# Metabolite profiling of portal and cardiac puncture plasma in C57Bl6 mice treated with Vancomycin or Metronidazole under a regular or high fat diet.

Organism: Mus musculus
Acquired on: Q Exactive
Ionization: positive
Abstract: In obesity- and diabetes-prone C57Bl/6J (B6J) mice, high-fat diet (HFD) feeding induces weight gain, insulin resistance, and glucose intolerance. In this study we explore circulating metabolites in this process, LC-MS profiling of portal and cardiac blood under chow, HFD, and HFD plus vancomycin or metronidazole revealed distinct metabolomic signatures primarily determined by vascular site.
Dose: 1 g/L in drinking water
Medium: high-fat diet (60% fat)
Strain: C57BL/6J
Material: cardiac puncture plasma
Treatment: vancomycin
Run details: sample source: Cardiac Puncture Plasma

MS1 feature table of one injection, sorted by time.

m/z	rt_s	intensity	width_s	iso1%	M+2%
742.532	338	2.6e6	3	46	-
74.096	338	2.0e6	2	-	-
307.163	338	1.8e5	3	23	-
758.598	338	5.0e5	4	46	-
185.127	339	6.7e5	4	-	-
366.289	339	6.1e5	4	25	30
82.726	339	2.3e5	3	-	-
393.308	339	1.9e5	3	-	-
173.091	339	4.1e5	5	-	-
730.568	340	1.7e6	3	44	-
226.142	340	2.5e5	7	16	-
732.583	340	7.8e5	3	38	13
163.132	340	6.5e5	70	-	-
760.612	340	2.1e5	4	-	-
296.043	340	2.1e5	21	-	-
74.096	340	2.2e6	3	-	-
571.425	340	4.0e5	3	19	-
516.299	340	1.8e5	6	-	-
677.241	341	3.5e5	5	39	-
571.927	341	2.1e5	4	37	-
130.158	341	8.8e5	10	-	-
270.314	341	5.2e5	4	26	-
704.553	341	2.6e5	3	50	-
348.323	341	2.3e5	10	-	-
519.699	341	2.0e5	4	-	-
702.537	341	2.8e5	3	43	-
619.442	341	2.1e5	4	41	-
231.082	342	1.8e5	12	-	-
254.158	342	2.8e5	12	-	-
81.017	343	2.4e6	10	-	-
340.355	343	1.7e6	5	24	2
74.096	343	2.4e6	2	-	-
203.051	343	1.4e6	1	-	-
335.092	343	6.0e5	5	12	-
180.086	343	3.5e5	1	-	-
162.075	343	3.4e5	1	-	-
374.339	343	4.6e5	5	30	-
468.438	344	5.5e5	3	-	-
621.298	344	2.5e5	4	36	-
361.271	344	5.6e5	3	25	-
262.178	345	3.4e5	7	-	-
157.060	345	1.4e6	4	7	-
256.298	345	2.6e5	5	17	-
79.018	346	3.4e5	8	-	-
417.072	346	1.9e5	3	19	-
74.096	346	2.6e6	3	-	-
440.407	347	1.1e6	3	34	6
300.287	347	2.8e5	3	23	-
534.375	347	1.8e5	7	-	-
312.324	347	4.2e5	6	-	-
314.339	347	1.9e5	4	-	-
124.086	347	3.4e5	7	-	-
346.308	348	1.9e6	4	24	3
516.191	348	1.1e6	5	-	-
112.050	348	5.4e5	4	3	-
126.054	348	1.9e5	61	-	-
258.107	348	4.6e5	5	12	-
122.096	348	3.5e5	28	-	-
615.175	348	2.5e5	3	-	-
173.091	348	7.2e5	4	8	-
80.020	348	3.2e5	2	-	-
496.216	348	2.9e5	9	-	-
286.308	348	2.8e5	3	20	-
198.184	348	4.9e5	68	-	-
228.267	349	2.0e6	4	14	-
342.370	349	9.6e5	5	-	-
270.314	349	2.3e5	3	21	-
517.194	349	2.7e5	5	-	-
593.438	349	3.4e5	3	74	-
340.391	349	7.9e5	3	25	-
343.374	349	2.2e5	5	-	-
388.251	350	1.5e6	5	18	3
259.200	350	2.8e5	7	16	-
166.071	350	2.6e6	2	-	-
372.240	350	2.9e5	3	25	-
80.024	351	8.7e5	1	10	-
358.225	351	2.4e5	3	29	-
81.017	351	2.0e6	5	-	-
188.053	351	3.9e5	3	-	-
376.355	351	1.8e5	4	-	-
258.277	352	6.7e5	3	16	-
603.289	352	2.7e5	3	34	-
272.256	352	7.9e5	3	17	-
472.272	352	6.8e5	7	-	-
337.210	352	2.0e5	4	-	-
242.283	352	3.4e5	4	18	-
244.077	353	8.9e5	5	10	-
312.360	353	8.4e5	3	21	-
186.221	353	5.2e5	5	-	-
300.287	353	2.8e5	3	24	-
328.318	353	2.4e5	4	24	-
200.236	353	1.7e6	4	15	-
203.052	353	5.2e5	5	7	-
211.043	353	2.1e5	5	-	-
169.075	353	2.0e5	3	-	-
473.276	353	1.8e5	7	22	-
277.087	354	2.5e5	4	-	-
318.277	354	4.4e5	5	-	-
245.184	354	1.1e6	6	13	-
430.386	354	2.4e5	3	30	-
314.339	354	2.0e5	7	24	-
271.204	354	1.9e5	3	23	-
348.323	355	7.3e5	5	25	4
79.018	355	2.6e5	6	-	-
570.116	355	1.5e6	3	28	12
246.093	355	2.6e5	4	-	-
323.194	356	3.6e5	3	23	-
226.142	356	2.5e5	7	15	-
200.091	356	2.3e5	8	13	-
81.017	356	1.7e6	3	-	-
230.246	356	1.3e6	3	15	-
284.329	356	7.9e5	3	19	-
83.060	356	5.5e5	22	-	-
224.111	356	2.7e5	5	-	-
560.324	356	2.0e5	6	27	-
216.031	357	1.4e6	5	9	5
182.047	357	2.0e5	4	-	-
792.546	357	1.8e5	3	53	-
369.136	357	2.0e5	4	21	-
231.169	357	2.5e6	5	12	-
331.037	358	5.6e5	4	11	10
459.200	358	3.6e5	3	30	-
615.450	358	2.8e5	4	81	-
402.355	358	1.9e5	3	29	-
529.703	358	1.8e5	4	-	-
278.246	358	7.4e5	3	20	-
474.253	358	2.8e5	3	21	-
146.979	359	1.2e6	21	-	-
172.205	359	2.8e5	3	6	-
339.204	359	5.8e5	4	28	-
460.237	359	2.8e5	3	24	-
87.055	359	2.5e5	28	-	-
626.153	359	2.1e5	4	38	-
203.051	359	7.7e5	1	-	-
101.070	359	5.0e5	18	5	-
150.054	359	4.1e5	4	-	-
314.303	359	3.1e5	3	15	-
114.066	359	3.0e5	1	-	-
180.086	359	1.9e5	1	-	-
202.052	359	1.8e5	2	-	-
218.047	360	1.7e6	4	-	-
509.157	360	6.6e5	4	21	-
320.292	360	2.5e5	4	-	-
282.046	361	2.0e5	4	-	-
630.164	361	2.8e5	2	32	-
81.017	362	1.4e6	4	-	-
465.811	362	6.9e5	3	15	88
182.189	362	3.5e5	4	-	-
353.220	362	1.8e6	3	23	4
463.813	362	2.7e5	3	-	-
355.120	362	1.8e5	3	-	-
186.221	362	5.3e5	4	-	-
469.807	362	3.1e5	3	6	-
139.122	362	1.9e5	17	-	-
195.148	363	5.0e5	4	-	-
625.546	363	2.7e5	3	37	-
139.020	363	2.4e5	3	-	-
306.240	363	1.9e5	3	-	-
202.215	363	7.0e5	3	13	-
773.154	363	4.7e5	3	42	22
96.769	363	1.8e5	3	-	-
262.036	363	1.8e5	4	-	-
425.037	363	3.6e5	3	29	-
611.530	363	2.7e5	3	41	-
409.063	363	1.1e6	3	-	-
302.212	364	1.3e6	3	17	-
245.073	364	3.8e5	4	-	-
637.463	364	2.9e5	3	85	-
157.169	364	2.1e5	3	-	-
171.185	365	1.8e5	23	-	-
196.153	365	2.0e5	7	-	-
114.066	365	1.8e5	2	-	-
295.285	365	1.5e6	1	19	30
162.075	365	2.7e5	2	-	-
597.516	365	2.6e5	3	50	-
135.101	365	2.3e5	60	-	-
180.086	365	2.0e5	2	-	-
228.267	365	2.3e6	3	16	-
319.220	365	4.1e5	11	-	-
250.078	366	1.2e6	6	11	-
231.115	366	7.1e5	67	-	-
171.148	366	5.9e5	69	-	-
432.277	366	1.4e6	5	18	4
202.052	366	4.7e5	4	-	-
300.197	367	1.2e6	3	16	5
124.086	367	4.7e5	24	-	-
430.227	367	1.1e6	3	20	-
477.168	367	3.6e5	3	17	-
628.324	367	3.4e5	3	35	-
228.096	368	1.8e6	4	-	-
300.287	368	4.4e5	4	18	-
274.089	368	2.7e5	3	16	-
199.062	368	1.8e5	4	-	-
173.106	368	2.1e6	4	11	-
206.080	368	4.3e5	4	13	-
136.075	368	3.5e5	4	-	-
521.254	369	2.0e5	5	26	-
516.298	369	1.2e6	5	25	-
75.099	369	2.0e5	25	-	-
173.077	369	3.5e5	6	-	-
292.225	369	2.4e5	4	25	-
144.981	369	2.0e6	22	-	-
102.127	369	7.3e5	27	7	-
124.075	370	5.0e5	3	11	-
264.078	370	1.3e6	3	10	-
280.073	370	2.9e5	2	-	-
150.057	370	2.9e6	4	6	7
126.021	370	1.3e6	1	-	-
86.059	370	7.4e5	3	-	-
274.181	370	6.6e5	2	-	-
232.062	371	2.2e6	3	-	-
286.153	371	3.4e5	2	-	-
365.102	371	1.9e6	3	14	-
253.116	371	4.6e5	1	-	-
248.073	371	2.4e5	1	-	-
144.174	371	2.3e5	2	-	-
183.111	371	1.8e5	2	-	-
203.039	371	1.8e5	1	-	-
255.078	371	8.1e5	3	-	-
171.075	371	3.2e5	1	-	-
78.045	371	3.1e5	2	-	-
169.985	371	2.9e5	1	-	-
77.037	372	7.7e5	1	-	-
474.203	372	7.2e5	2	-	-
189.122	372	1.1e6	4	-	-
343.121	372	9.9e5	2	-	-
546.162	372	5.9e5	2	-	-
544.240	372	5.9e5	2	-	-
354.135	372	1.1e6	2	-	-
369.381	373	1.3e6	2	-	-
78.045	373	1.8e6	1	-	-
208.042	373	1.3e6	4	-	-
77.037	373	1.9e6	2	-	-
144.080	373	8.7e5	5	-	-
91.053	373	6.3e5	2	-	-
160.095	374	1.9e6	2	-	-
640.400	374	1.3e6	2	-	-
331.066	374	2.6e6	3	-	-
118.064	374	2.3e6	3	-	-
533.466	375	7.9e5	3	-	-
123.060	375	1.9e6	2	-	-
107.048	375	9.0e5	2	-	-
160.155	375	7.4e5	3	-	-
160.037	375	6.6e5	5	-	-
640.381	375	1.6e6	2	-	-
230.083	375	2.2e6	2	-	-
207.055	375	2.2e6	4	-	-
187.013	375	1.4e6	2	-	-
246.071	375	1.1e6	4	-	-
581.084	376	1.6e6	2	-	-
204.081	376	8.6e5	2	-	-
580.091	376	1.7e6	2	-	-
127.021	377	2.9e6	3	-	-
158.026	377	1.1e6	19	-	-
83.060	377	6.7e5	1	-	-
127.019	377	1.4e6	4	-	-
130.158	377	1.1e6	9	-	-
81.017	377	9.4e5	18	-	-
211.062	377	8.4e5	2	-	-
252.033	377	6.4e5	2	-	-
248.166	377	5.1e5	1	-	-
232.168	377	1.9e5	2	-	-
271.272	377	1.9e5	1	-	-
143.048	378	1.6e6	2	-	-
221.090	378	1.1e6	2	-	-
195.122	378	1.1e6	17	-	-
773.069	378	9.8e5	3	-	-
751.088	378	9.5e5	2	-	-
333.124	378	8.9e5	2	-	-
309.178	378	5.4e5	3	-	-
213.059	378	3.7e5	2	-	-
96.371	378	1.9e5	2	-	-
398.030	378	2.0e6	5	-	-
523.045	378	1.4e6	3	-	-
466.326	378	3.7e5	1	-	-
216.084	379	9.5e5	19	-	-
319.109	379	5.3e5	3	-	-
124.086	379	4.0e5	8	-	-
127.027	379	3.0e5	2	-	-
175.107	379	2.0e5	3	-	-
278.123	379	2.3e5	2	-	-
144.032	379	1.9e5	2	-	-
681.487	379	1.8e5	1	44	-
341.081	379	3.5e5	3	-	-
467.295	379	2.2e5	2	-	-
219.075	379	1.8e5	3	-	-
163.132	380	7.6e5	19	-	-
286.272	380	5.6e5	3	20	-
256.174	380	2.1e5	11	-	-
144.981	380	9.7e5	8	-	-
80.024	380	4.5e5	17	-	-
199.041	380	3.5e5	3	-	-
451.087	380	2.5e5	3	-	-
123.091	380	2.0e5	4	-	-
146.979	380	6.1e5	6	-	-
141.065	380	5.5e5	3	-	-
239.147	380	4.4e5	17	-	-
87.055	380	2.2e5	5	-	-
240.179	380	2.1e5	5	-	-
257.093	380	5.4e5	3	18	-
132.101	380	4.3e5	3	-	-
166.085	380	2.0e5	3	-	-
169.985	381	8.2e5	3	-	-
457.310	381	2.4e5	3	35	-
142.158	381	2.2e5	3	-	-
215.092	381	1.6e6	21	-	-
476.303	381	1.3e6	4	26	5
423.268	381	7.9e5	3	30	-
173.164	381	7.1e5	3	13	-
438.295	381	5.4e5	3	25	-
391.281	381	3.1e5	17	-	-
171.185	381	2.4e5	15	-	-
349.047	381	2.2e5	3	-	-
360.147	381	1.8e5	2	-	-
259.073	381	2.3e5	3	-	-
220.107	381	2.2e5	3	-	-
327.065	382	2.9e6	4	12	-
151.096	382	5.9e5	17	-	-
135.101	382	3.1e5	18	-	-
265.080	382	2.6e5	3	-	-
365.103	382	2.5e5	5	-	-
500.272	382	3.4e5	3	-	-
548.272	382	3.4e5	3	35	-
217.103	382	2.9e5	7	-	-
255.078	382	2.5e5	3	-	-
528.295	382	2.3e5	2	-	-
508.337	382	2.3e5	3	-	-
114.066	382	2.2e5	5	-	-
528.111	382	2.2e5	3	-	-
349.119	382	2.0e5	2	-	-
275.169	382	1.9e5	2	-	-
121.087	383	2.3e5	2	-	-
139.122	383	1.9e5	6	-	-
104.061	383	6.1e5	6	-	-
202.068	383	2.2e5	3	-	-
560.324	383	1.4e6	6	-	-
221.090	383	7.3e5	3	-	-
281.111	383	1.6e6	3	13	-
175.086	383	8.7e5	3	5	-
191.081	383	3.3e5	4	-	-
455.331	383	1.9e5	2	-	-
296.093	383	1.8e5	2	-	-
565.279	384	5.8e5	4	30	-
167.015	384	2.8e5	5	-	-
138.091	384	8.2e5	4	-	-
203.052	384	7.7e5	5	-	-
122.096	384	3.2e5	16	-	-
220.062	384	2.3e5	2	-	-
121.064	384	1.2e6	4	11	-
561.327	384	4.3e5	6	26	-
121.087	384	3.4e5	3	-	-
103.053	384	2.9e5	5	-	-
604.141	384	2.8e6	3	33	21
504.304	384	7.7e5	4	27	-
524.272	384	4.6e5	4	30	-
226.052	385	2.9e6	5	12	-
425.078	385	2.1e6	4	17	9
626.122	385	6.9e5	4	31	16
118.064	385	3.4e5	7	-	-
316.209	385	2.1e5	2	-	-
258.191	385	1.9e5	4	-	-
204.056	385	9.7e5	2	-	-
468.306	385	2.6e5	3	19	-
193.096	385	5.8e5	4	-	-
88.112	385	2.2e5	4	-	-
308.192	385	2.0e5	3	-	-
246.015	386	1.0e6	6	-	-
205.096	386	5.3e5	4	-	-
204.058	386	4.2e5	8	-	-
244.225	386	3.7e5	2	-	-
173.077	386	3.1e5	9	-	-
126.021	386	2.4e6	4	-	-
264.050	386	5.9e5	3	8	-
277.174	386	3.9e5	4	24	-
512.464	386	2.8e5	3	34	-
272.231	386	2.4e5	3	-	-
285.288	387	2.1e5	4	-	-
315.135	387	9.2e5	3	22	-
116.106	387	2.3e5	10	-	-
500.272	387	5.0e5	4	23	-
441.279	387	4.2e5	3	26	-
385.376	388	4.4e5	3	31	-
443.295	388	1.5e6	3	26	-
476.272	388	8.9e5	3	23	-
231.115	388	7.8e5	19	-	-
307.109	388	1.9e5	3	-	-
220.135	388	2.8e5	3	-	-
118.064	388	2.7e5	2	-	-
639.331	389	6.6e5	3	32	-
762.460	389	5.2e5	2	41	-
353.142	389	8.6e5	4	22	-
77.293	389	2.8e5	3	-	-
661.314	389	2.0e5	2	-	-
120.080	389	1.3e6	4	-	-
410.292	389	5.1e5	5	-	-
617.349	389	4.9e5	3	46	-
264.194	390	2.7e5	3	-	-
90.976	390	3.6e5	5	-	-
90.275	390	1.9e5	2	-	-
124.086	390	4.8e5	11	-	-
